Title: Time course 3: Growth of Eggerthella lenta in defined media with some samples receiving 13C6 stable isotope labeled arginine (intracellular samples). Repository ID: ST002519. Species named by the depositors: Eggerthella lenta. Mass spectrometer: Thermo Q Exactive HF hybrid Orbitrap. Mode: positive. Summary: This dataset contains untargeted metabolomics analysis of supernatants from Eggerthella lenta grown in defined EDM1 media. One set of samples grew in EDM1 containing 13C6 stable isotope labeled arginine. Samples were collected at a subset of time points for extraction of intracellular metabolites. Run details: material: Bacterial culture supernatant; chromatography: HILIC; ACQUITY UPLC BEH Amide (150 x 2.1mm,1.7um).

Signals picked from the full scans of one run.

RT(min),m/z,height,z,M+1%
2.46,197.1678,7.2e4,-,-
2.46,139.9667,4.3e4,-,-
2.47,182.9720,1.1e5,-,-
2.47,214.1513,1.1e5,-,-
2.47,112.1122,9.9e4,-,-
2.47,214.0603,9.1e4,-,-
2.47,99.0138,8.7e4,-,-
2.47,184.5399,4.3e4,-,-
2.48,127.9753,4.6e4,-,-
2.49,144.9753,8.9e4,-,-
2.49,357.8240,4.2e4,-,-
2.50,145.0973,4.6e4,-,-
2.51,77.0390,6.5e5,-,-
2.51,61.0399,5.1e5,-,-
2.51,214.9722,1.3e5,-,-
2.51,118.0322,1.3e5,-,-
2.51,144.9890,1.1e5,-,-
2.51,80.0496,5.6e4,-,-
2.51,221.9940,4.8e4,-,-
2.52,142.0039,1.6e5,-,-
2.52,316.3211,9.0e4,-,-
2.52,198.1960,7.6e4,-,-
2.53,214.1485,2.8e5,-,-
2.53,90.0373,9.7e4,-,-
2.53,141.9899,8.7e4,-,-
2.54,214.1244,8.1e4,-,-
2.54,99.0137,6.4e4,-,-
2.54,140.9668,6.3e4,-,-
2.54,234.1152,4.8e4,-,-
2.55,246.2428,6.9e4,-,-
2.55,494.8123,5.6e4,-,-
2.55,298.0973,5.1e4,-,-
2.56,214.1121,2.0e5,-,-
2.56,144.9759,9.1e4,-,-
2.56,182.9981,8.2e4,-,-
2.56,99.0554,8.0e4,-,-
2.56,196.1836,7.4e4,-,-
2.56,141.9693,6.2e4,-,-
2.56,99.0917,5.1e4,-,-
2.56,314.0146,4.4e4,-,-
2.56,181.1700,4.2e4,-,-
2.56,214.2107,4.1e4,-,-
2.57,390.7979,4.7e4,-,-
2.58,197.1687,6.2e4,-,-
2.59,219.0483,4.2e4,-,-
2.60,198.1944,8.0e4,-,-
2.60,140.9666,5.2e4,-,-
2.60,128.9631,4.8e4,-,-
2.60,272.2950,1.9e5,-,-
2.60,127.0503,1.4e5,-,-
2.60,183.0292,6.2e4,-,-
2.61,60.0446,5.0e5,-,-
2.61,343.0225,1.6e5,-,-
2.61,338.0436,8.8e4,-,-
2.61,239.1495,8.2e4,-,-
2.61,106.0499,5.0e4,-,-
2.61,483.9744,5.0e4,-,-
2.61,460.2697,4.4e4,-,-
2.62,97.9651,5.9e4,-,-
2.62,90.5071,4.9e4,-,-
2.62,137.9984,4.6e4,-,-
2.66,288.2900,4.2e5,1,18
2.66,128.1183,2.4e5,-,-
2.66,144.9757,1.0e5,-,-
2.66,304.9022,4.9e4,-,-
2.66,190.0897,4.4e5,1,11
2.66,214.0705,3.0e5,-,-
2.66,247.1079,2.2e5,-,-
2.66,115.9642,1.2e5,-,-
2.66,74.0940,6.4e4,-,-
2.66,342.0538,4.7e4,-,-
2.67,336.3114,4.3e4,-,-
2.67,160.1332,4.3e4,-,-
2.68,182.9777,1.8e5,-,-
2.68,223.0543,5.0e4,-,-
2.68,162.1279,4.9e4,-,-
2.68,313.1435,4.6e4,-,-
2.68,116.9744,4.1e4,-,-
2.69,201.9914,3.5e5,-,-
2.69,182.9949,2.1e5,-,-
2.69,214.0603,8.7e4,-,-
2.69,183.0319,7.4e4,-,-
2.69,141.9902,6.8e4,-,-
2.69,178.9749,5.5e4,-,-
2.70,160.9646,3.8e5,-,-
2.70,170.0813,8.2e4,-,-
2.70,333.9308,6.5e4,-,-
2.70,196.2178,5.3e4,-,-
2.70,292.9044,5.1e4,-,-
2.70,214.2042,4.6e4,-,-
2.71,214.1448,2.7e5,-,-
2.71,96.9610,1.5e5,-,-
2.71,438.8346,1.2e5,-,-
2.71,272.9029,4.4e4,-,-
2.72,200.2370,1.3e5,-,-
2.72,214.0379,1.0e5,-,-
2.73,141.9527,2.6e5,-,-
2.73,213.2136,1.4e5,-,-
2.73,157.1701,7.7e4,-,-
2.73,140.9668,7.1e4,-,-
